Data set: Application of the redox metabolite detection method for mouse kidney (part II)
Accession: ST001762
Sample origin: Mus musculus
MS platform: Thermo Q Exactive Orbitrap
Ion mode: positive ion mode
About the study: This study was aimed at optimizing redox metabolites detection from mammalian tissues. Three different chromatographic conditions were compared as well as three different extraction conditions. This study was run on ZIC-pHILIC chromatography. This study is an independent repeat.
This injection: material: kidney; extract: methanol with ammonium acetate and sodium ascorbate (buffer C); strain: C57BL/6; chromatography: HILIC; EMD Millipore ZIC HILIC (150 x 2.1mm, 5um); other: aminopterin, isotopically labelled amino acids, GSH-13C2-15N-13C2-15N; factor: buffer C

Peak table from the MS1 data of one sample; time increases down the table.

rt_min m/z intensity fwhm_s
12.93 118.086 3.9e5 13
12.93 218.150 1.5e5 22
12.95 746.549 9.4e4 8
12.97 811.145 9.5e4 15
12.97 252.159 8.1e4 127
13.01 810.325 4.3e5 28
13.01 810.233 2.3e5 9
13.04 177.123 1.8e5 22
13.04 436.126 1.2e5 11
13.08 357.224 4.6e5 20
13.12 164.930 2.2e5 74
13.12 214.647 8.5e4 22
13.15 289.150 3.3e5 24
13.15 198.905 9.5e4 70
13.17 746.216 9.3e4 8
13.19 258.110 9.0e5 9
13.19 185.128 4.3e5 26
13.19 118.086 3.2e5 9
13.19 790.479 1.2e5 11
13.19 203.052 1.2e5 7
13.22 369.249 1.0e6 26
13.22 275.207 2.3e5 35
13.26 96.957 1.1e5 406
13.30 189.134 4.3e5 26
13.33 144.102 1.3e5 28
13.33 220.925 1.1e5 70
13.37 179.128 6.0e5 26
13.37 846.726 9.4e4 13
13.41 357.249 1.3e6 28
13.41 242.161 2.8e5 24
13.52 329.218 5.5e5 22
13.52 261.192 2.9e5 26
13.52 799.138 9.6e4 13
13.52 186.912 9.4e4 65
13.55 252.134 3.4e5 22
13.59 790.343 1.1e5 7
13.59 314.171 1.1e5 22
13.59 157.170 8.4e4 72
13.62 319.161 4.5e5 31
13.66 487.214 1.9e5 20
